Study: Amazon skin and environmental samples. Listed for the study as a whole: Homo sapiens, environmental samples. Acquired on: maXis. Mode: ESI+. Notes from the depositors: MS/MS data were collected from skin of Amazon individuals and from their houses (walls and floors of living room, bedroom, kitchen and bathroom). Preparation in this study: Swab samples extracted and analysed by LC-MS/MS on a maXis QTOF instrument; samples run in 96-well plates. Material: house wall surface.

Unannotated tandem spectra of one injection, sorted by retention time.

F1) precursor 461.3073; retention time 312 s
87.048 161
121.103 153
143.109 139
153.092 145
217.098 165
261.128 141
262.258 167
280.263 277
281.271 181
313.244 159
370.214 141
374.199 151
387.205 153
402.193 149
417.153 145
427.279 141
427.309 149
443.265 151
452.253 143
459.237 211
459.299 396
461.308 999

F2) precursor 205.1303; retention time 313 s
83.047 137
87.044 142
95.051 160
113.097 137
121.098 137
133.065 109
135.116 158
141.090 155
142.071 148
145.039 116
145.099 129
159.120 116
172.112 104
176.084 96
178.117 148
179.109 91
187.150 179
195.093 57
205.128 999

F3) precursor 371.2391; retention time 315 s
122.061 330
131.082 292
135.113 288
147.125 363
156.103 316
177.164 283
201.077 339
212.109 297
215.095 306
222.133 363
247.097 344
254.191 288
262.222 297
278.219 349
291.147 288
297.151 363
319.141 288
337.175 288
342.761 377
351.251 481
353.223 519
371.237 999

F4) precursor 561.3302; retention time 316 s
127.077 194
134.053 194
143.112 189
171.103 245
172.100 204
213.112 250
307.246 196
355.212 357
361.230 298
373.220 390
383.294 194
392.157 178
393.223 181
409.122 186
449.307 178
469.300 219
538.333 178
543.324 265
544.332 273
559.326 533
559.382 976
561.335 999

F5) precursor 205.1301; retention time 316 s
82.072 119
99.982 185
101.059 139
119.061 133
131.043 142
143.033 179
149.022 51
167.090 62
172.068 145
173.131 128
176.007 148
176.073 182
177.056 114
178.062 114
178.116 105
178.163 150
185.095 176
185.162 119
194.102 156
205.129 999

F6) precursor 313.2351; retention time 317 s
89.062 239
95.085 385
96.095 271
99.079 428
111.080 278
137.097 243
137.132 346
141.129 332
151.108 293
155.108 314
161.130 325
181.164 271
189.111 346
213.126 264
229.081 243
247.206 318
277.216 396
293.212 410
294.213 385
295.223 378
311.187 296
313.236 999

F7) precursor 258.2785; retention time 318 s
85.026 166
101.060 166
117.089 163
119.090 169
127.077 160
142.093 187
165.083 184
167.115 217
168.088 157
173.084 190
173.105 190
176.099 178
178.126 178
179.146 160
206.121 148
213.214 193
214.260 220
223.171 148
239.192 145
240.158 172
248.120 160
258.277 999

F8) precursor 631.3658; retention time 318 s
190.115 509
209.118 715
227.128 695
244.123 529
265.145 562
301.174 628
317.215 820
334.204 549
351.203 522
355.194 509
369.225 529
377.204 516
387.238 999
407.245 542
435.237 576
453.254 576
471.255 986
529.929 562
593.307 509
595.347 741
629.383 734
631.364 761

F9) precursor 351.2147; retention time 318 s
79.055 195
107.090 337
113.135 192
152.080 210
153.986 204
177.124 226
187.098 201
205.134 195
207.138 213
208.092 257
234.152 204
239.109 195
255.851 263
275.095 213
289.171 204
331.190 201
334.229 263
335.272 285
335.295 210
349.193 272
349.243 220
351.213 999

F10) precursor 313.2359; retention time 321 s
101.021 137
107.087 187
113.094 140
115.089 176
127.076 137
132.087 137
139.106 189
143.109 176
151.110 211
155.108 191
163.120 137
171.098 238
175.148 174
189.113 152
259.076 140
277.154 146
277.215 159
279.229 370
293.202 196
294.212 247
295.224 142
313.233 999

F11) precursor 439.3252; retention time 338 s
95.061 521
97.105 464
113.059 870
120.947 492
121.068 456
127.077 942
133.085 820
142.090 500
143.104 535
153.088 514
157.167 464
204.148 464
269.156 464
291.150 506
317.155 556
325.192 464
329.209 806
375.128 464
390.139 492
391.142 500
414.161 556
421.350 999

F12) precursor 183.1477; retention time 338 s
85.065 126
105.033 194
107.046 115
109.065 180
125.059 109
141.955 115
141.979 51
155.170 48
156.135 682
157.071 59
165.089 135
165.124 129
170.059 213
183.150 999

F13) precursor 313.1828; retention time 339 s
91.054 266
93.071 196
95.047 136
109.097 259
125.095 166
151.114 137
172.107 159
173.120 322
195.137 247
199.039 137
213.146 216
233.229 163
249.219 329
268.261 509
275.202 175
277.215 351
279.227 157
293.211 279
294.214 175
295.224 254
311.211 190
313.180 999

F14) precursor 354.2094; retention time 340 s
85.069 43
91.053 129
97.064 42
99.114 41
107.085 47
133.105 74
159.115 67
177.019 54
185.029 45
191.103 41
199.041 61
219.127 43
294.208 61
295.167 54
313.182 986
314.184 174
315.189 47
331.194 999
332.195 143
335.224 54
345.205 65
349.199 58

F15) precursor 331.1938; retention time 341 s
100.125 154
121.106 172
145.103 135
159.008 137
163.110 116
165.134 121
171.078 121
195.128 125
229.171 141
230.117 125
268.258 190
269.287 130
289.132 135
289.189 125
313.012 220
313.183 506
313.214 116
314.179 121
314.251 191
329.320 134
329.352 146
331.193 999

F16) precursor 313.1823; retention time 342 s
91.053 343
95.085 96
109.100 140
149.061 309
155.105 125
159.010 122
171.014 90
173.117 165
179.139 126
181.121 88
189.114 96
211.168 99
249.221 85
268.259 147
277.217 184
279.236 122
293.209 204
295.177 89
295.224 123
296.255 94
311.218 95
313.183 999

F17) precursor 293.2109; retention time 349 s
99.079 221
105.069 188
107.088 203
109.100 268
119.091 248
133.063 212
142.126 185
157.097 185
159.118 191
161.095 194
165.168 191
167.139 280
179.142 447
195.140 209
221.150 191
259.206 364
275.165 265
275.198 203
276.199 295
277.216 447
278.218 459
293.208 999

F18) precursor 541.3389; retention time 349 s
91.052 270
93.069 199
99.048 220
109.100 620
111.068 220
111.084 197
125.096 199
143.106 199
171.102 361
190.115 194
195.119 212
199.141 340
203.113 189
221.147 217
227.127 431
330.166 199
353.234 525
369.225 404
399.238 888
523.326 343
538.965 197
541.335 999

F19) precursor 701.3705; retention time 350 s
95.046 34
129.066 32
150.111 31
189.110 38
192.124 32
193.123 32
227.126 32
259.204 56
354.224 34
369.226 32
375.210 31
388.235 34
399.237 41
520.235 34
539.316 131
541.331 41
542.336 33
581.365 47
599.340 38
681.454 45
699.406 34
701.370 999

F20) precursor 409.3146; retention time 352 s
89.061 352
97.103 153
117.091 185
127.084 155
133.085 519
167.113 146
177.116 274
190.121 155
193.156 163
195.126 159
199.170 399
215.200 155
235.114 148
259.224 212
283.177 255
333.258 225
377.227 155
389.233 153
391.263 148
393.268 246
393.315 178
409.316 999

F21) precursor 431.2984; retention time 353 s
83.049 70
132.101 65
133.091 70
135.040 64
149.097 66
179.112 77
184.076 68
197.133 90
217.118 77
229.197 81
251.141 78
324.164 68
328.215 73
377.328 66
387.143 77
405.155 68
406.150 65
414.311 69
429.285 78
429.325 89
429.381 69
431.299 999

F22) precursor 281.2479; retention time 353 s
83.088 333
91.055 271
93.070 441
95.086 302
97.067 267
97.101 399
109.101 345
111.114 333
133.102 271
135.115 337
141.091 349
148.116 383
149.025 275
155.140 743
166.089 275
167.118 290
168.145 275
181.120 380
225.159 271
245.227 461
263.237 554
281.251 999

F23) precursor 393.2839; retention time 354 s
95.082 57
99.046 70
107.046 48
125.053 52
133.084 77
135.080 88
140.067 47
149.024 77
199.053 59
199.078 53
199.169 999
200.171 176
211.156 49
219.135 50
227.132 49
245.066 67
289.146 49
332.250 47
375.251 69
383.220 54
387.157 65
393.280 108

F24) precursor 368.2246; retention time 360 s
91.055 137
105.073 44
121.105 43
147.120 43
151.111 65
159.009 69
171.008 104
199.039 58
213.057 56
267.154 99
277.216 59
279.236 43
327.197 999
328.202 228
329.194 48
345.210 898
346.207 149
347.215 47
351.256 83
352.256 61
352.304 54
359.230 53

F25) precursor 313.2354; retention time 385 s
83.084 116
93.073 110
123.118 128
131.091 140
135.118 108
137.100 101
149.131 206
175.146 101
195.115 125
212.173 128
231.214 125
249.217 138
253.219 192
270.257 108
276.238 105
277.215 132
278.235 116
295.193 157
295.229 331
296.224 181
297.242 162
313.231 999

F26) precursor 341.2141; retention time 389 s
91.053 306
95.085 189
105.065 258
107.088 179
123.113 170
130.959 200
133.097 170
135.118 368
159.015 296
181.161 189
185.032 197
209.060 336
209.106 181
249.255 173
270.322 179
321.238 224
322.246 234
322.277 221
323.203 216
323.263 320
339.294 389
341.211 999

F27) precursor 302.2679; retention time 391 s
95.083 209
109.100 165
111.115 123
126.131 78
139.154 74
151.151 75
221.228 77
228.143 72
231.208 117
238.261 76
239.239 170
241.089 72
243.175 75
249.211 161
257.242 107
266.242 163
267.229 131
275.155 91
283.193 125
284.260 150
285.250 105
302.266 999

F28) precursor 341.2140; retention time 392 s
95.083 130
99.117 119
107.090 163
109.068 121
171.010 261
177.130 185
179.144 156
185.026 187
199.047 177
213.051 182
231.159 139
233.125 121
263.235 121
277.214 230
280.054 132
301.145 165
321.244 357
321.287 159
324.289 119
325.274 121
339.299 265
341.211 999

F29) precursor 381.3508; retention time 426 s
83.087 183
85.103 186
95.086 200
105.073 183
107.069 291
108.077 203
109.104 194
117.068 189
137.132 233
139.148 200
145.099 255
157.096 186
175.148 300
187.029 252
201.165 208
213.158 272
241.193 308
255.289 183
303.200 205
363.309 250
379.338 203
381.346 999

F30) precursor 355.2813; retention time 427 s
77.005 94
85.063 90
100.074 90
109.101 134
115.088 92
121.101 95
135.116 95
149.133 100
179.181 127
181.156 102
189.161 90
193.190 114
200.232 211
245.226 221
263.240 204
336.295 146
337.275 160
338.307 104
339.333 100
353.309 127
353.353 101
355.281 999

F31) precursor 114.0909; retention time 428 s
97.025 91
114.091 999

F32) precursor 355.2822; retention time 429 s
75.043 93
93.070 157
95.085 137
109.100 139
111.047 107
115.085 111
139.144 131
151.114 93
157.115 106
159.013 97
183.096 126
203.180 102
245.224 157
263.234 169
264.241 214
271.133 96
331.302 113
337.671 97
339.275 125
353.178 107
353.256 176
355.281 999

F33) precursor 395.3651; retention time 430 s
81.072 298
95.082 570
105.068 469
111.114 399
133.103 311
157.103 574
173.133 587
187.153 469
196.125 285
199.151 302
212.043 390
213.164 408
215.178 434
232.130 280
245.224 337
255.210 289
269.240 329
373.245 377
377.329 592
393.288 570
393.352 342
395.362 999

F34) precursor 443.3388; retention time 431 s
121.098 95
127.111 115
135.118 122
149.133 145
161.093 110
171.118 99
175.150 114
203.172 123
205.190 100
219.176 126
269.186 118
273.252 102
287.242 154
347.312 202
423.294 93
423.323 118
424.337 130
425.335 148
425.378 122
427.355 242
441.323 184
443.338 999

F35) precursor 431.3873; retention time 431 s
97.097 348
119.085 362
137.057 358
145.099 470
163.107 475
172.081 358
173.134 568
197.130 431
201.163 480
211.152 637
226.175 441
261.228 348
275.138 397
303.228 353
395.360 651
411.364 593
413.302 402
413.375 607
414.305 402
415.319 514
429.329 999
431.383 896

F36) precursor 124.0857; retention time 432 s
82.020 125
107.061 77
124.086 999

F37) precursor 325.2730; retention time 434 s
89.061 394
95.084 533
97.102 722
98.984 364
109.100 589
121.099 533
137.133 922
141.131 323
143.108 405
147.125 318
149.133 338
154.132 312
184.098 323
201.154 364
205.123 635
221.201 369
223.168 471
271.246 333
284.158 359
307.260 999
309.278 610
323.185 328

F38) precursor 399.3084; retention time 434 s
85.102 76
101.097 70
107.086 73
137.139 68
173.138 71
179.105 81
185.135 101
189.160 76
213.138 70
215.143 68
219.212 75
223.153 76
241.056 81
267.176 92
299.162 87
311.239 70
339.680 68
379.338 83
380.315 120
383.317 91
397.347 184
399.307 999

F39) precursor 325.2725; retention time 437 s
90.053 346
97.101 921
99.082 469
125.128 374
126.064 435
131.091 368
133.088 430
137.129 653
143.102 340
149.131 597
168.137 430
171.073 352
195.123 368
199.179 385
209.153 374
239.106 357
281.283 474
296.300 346
307.261 999
308.271 424
323.724 419
325.270 530

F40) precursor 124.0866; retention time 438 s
93.073 92
124.087 999

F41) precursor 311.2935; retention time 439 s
95.086 344
97.066 338
99.080 396
113.130 328
121.103 402
153.127 587
155.066 491
165.168 322
171.135 439
175.148 360
181.193 349
193.156 433
213.178 333
219.205 360
241.212 465
257.090 375
291.683 433
293.284 999
294.281 396
295.307 328
299.190 391
311.289 502

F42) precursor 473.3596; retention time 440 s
101.059 397
109.100 553
133.088 342
156.112 323
159.117 505
163.154 330
164.114 334
175.107 334
187.145 420
191.142 364
191.181 401
195.122 687
264.269 487
340.276 305
385.250 431
391.341 995
454.302 323
454.391 683
455.343 695
470.348 364
471.262 345
471.341 999

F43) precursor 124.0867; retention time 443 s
98.097 87
124.087 999

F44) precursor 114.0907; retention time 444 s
113.027 90
113.071 60
113.097 114
114.029 71
114.091 999

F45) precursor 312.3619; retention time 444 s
83.047 81
83.084 89
95.082 110
97.105 92
99.042 79
99.079 80
129.091 83
161.136 81
163.140 79
171.128 77
177.167 95
182.171 96
189.114 81
193.181 83
224.099 77
231.138 83
271.267 166
289.170 91
290.683 111
294.215 80
295.212 81
312.362 999

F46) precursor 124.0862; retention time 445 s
105.949 116
124.087 999

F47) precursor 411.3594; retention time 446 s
81.070 311
109.105 181
145.097 298
153.131 207
161.096 189
175.111 518
177.123 239
179.184 199
183.115 271
203.148 215
206.127 250
211.147 205
213.166 202
239.176 292
271.215 183
286.232 191
345.309 250
367.293 215
393.352 460
409.279 282
409.351 446
411.361 999

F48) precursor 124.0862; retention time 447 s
91.024 34
124.086 999

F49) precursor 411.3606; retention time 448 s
95.086 193
109.070 204
125.093 295
129.096 277
151.148 242
159.122 199
175.148 285
177.162 247
191.179 212
197.122 220
231.220 207
235.155 201
253.192 277
262.122 199
375.319 252
393.354 473
394.353 266
397.216 207
409.275 247
409.304 234
409.346 210
411.358 999

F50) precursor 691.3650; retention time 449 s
163.114 26
173.131 20
227.123 26
239.087 25
395.238 22
411.356 29
412.360 24
449.291 37
456.309 21
503.326 20
518.279 24
538.393 22
571.414 128
572.427 50
591.394 27
591.444 34
611.466 47
673.422 27
675.434 20
688.441 21
689.481 95
691.369 999

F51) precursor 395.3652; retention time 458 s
97.102 192
105.063 175
133.100 287
137.146 224
145.101 268
152.125 257
159.114 435
173.135 353
187.147 353
213.159 192
240.143 178
275.273 208
375.299 309
376.303 340
377.329 194
378.314 271
378.342 181
379.304 244
393.256 375
393.290 181
393.346 391
395.364 999

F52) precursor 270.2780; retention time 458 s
85.065 77
88.076 62
102.091 73
109.059 66
125.097 60
139.106 73
174.079 64
184.049 58
184.125 38
186.110 69
191.106 41
193.121 40
202.170 47
210.102 57
217.195 44
229.133 64
229.218 67
240.174 55
251.126 84
253.216 44
268.765 45
270.281 999

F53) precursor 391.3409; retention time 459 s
83.084 318
89.059 547
97.100 343
121.068 343
133.085 482
141.158 288
143.083 313
149.022 288
166.079 293
173.102 308
177.162 288
195.123 482
196.123 457
213.127 283
236.155 323
246.189 318
257.205 343
326.284 303
361.312 333
375.300 820
376.310 373
391.336 999

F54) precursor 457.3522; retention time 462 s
89.061 63
125.097 117
183.122 66
187.146 74
240.190 68
271.235 66
343.261 92
397.323 82
411.327 67
413.343 71
420.355 61
421.344 93
423.318 128
425.338 83
437.336 169
438.341 83
439.351 117
440.328 60
441.335 99
446.262 62
455.348 297
457.354 999

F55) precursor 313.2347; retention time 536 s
99.116 62
105.041 55
123.098 72
127.147 69
149.061 57
167.991 65
173.140 55
188.120 55
223.060 75
225.050 42
269.181 52
269.308 59
293.143 39
295.186 54
297.194 55
311.148 54
311.219 61
313.236 999

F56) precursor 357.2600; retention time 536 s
89.061 111
93.117 49
107.065 43
125.082 36
127.147 35
128.104 53
140.067 38
199.124 48
209.115 41
219.063 57
257.142 42
262.133 27
274.151 45
311.303 34
319.117 29
323.182 39
323.318 40
330.659 53
338.349 37
339.352 37
355.282 255
357.260 999

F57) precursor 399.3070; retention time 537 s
101.097 37
107.082 39
111.043 87
129.052 43
143.083 33
147.118 38
155.080 43
191.085 34
213.119 41
268.102 45
270.189 41
296.098 46
299.162 76
307.077 37
356.216 36
364.044 47
379.315 71
380.262 40
380.352 47
383.339 36
397.292 46
399.308 999

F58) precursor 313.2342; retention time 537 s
91.057 82
142.098 60
153.090 30
207.033 43
212.174 48
223.065 62
226.125 45
229.127 49
275.196 40
281.171 66
294.998 21
295.220 52
297.081 61
298.704 15
311.128 34
311.152 59
311.254 57
313.234 999

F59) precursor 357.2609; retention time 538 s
89.063 73
107.068 81
113.061 36
141.156 20
149.134 25
165.089 17
177.096 40
183.099 34
205.190 15
217.075 39
228.153 37
281.167 25
285.219 24
298.209 24
319.174 11
323.179 32
355.280 176
355.371 46
357.262 999

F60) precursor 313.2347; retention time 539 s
85.102 34
124.086 47
147.121 63
156.987 41
165.084 42
176.990 38
189.161 39
199.152 41
223.064 46
230.143 35
231.139 40
254.091 34
255.068 39
255.125 38
261.184 31
281.281 36
293.204 34
295.217 41
297.081 33
297.167 35
311.303 38
313.234 999

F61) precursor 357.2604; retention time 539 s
95.015 39
107.074 32
146.911 23
153.122 26
172.103 34
218.992 34
228.225 29
270.091 37
273.819 24
275.166 39
284.196 21
338.338 29
340.228 26
354.155 21
354.406 9
355.281 248
357.260 999

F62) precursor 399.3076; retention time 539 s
101.059 46
101.092 44
111.042 41
121.060 44
123.076 40
125.062 47
129.051 45
135.121 41
144.160 41
147.064 49
199.070 44
216.180 50
235.198 44
269.216 53
299.165 112
300.163 44
381.348 46
389.721 45
397.266 51
397.296 49
397.454 44
399.308 999

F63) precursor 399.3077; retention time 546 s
85.102 54
95.085 46
133.097 45
135.117 55
147.115 108
148.118 86
149.132 54
151.141 52
161.995 55
162.142 79
189.161 57
199.079 63
232.183 46
235.244 50
299.275 60
343.216 48
366.796 57
378.938 50
380.352 52
397.389 115
397.460 54
399.309 999
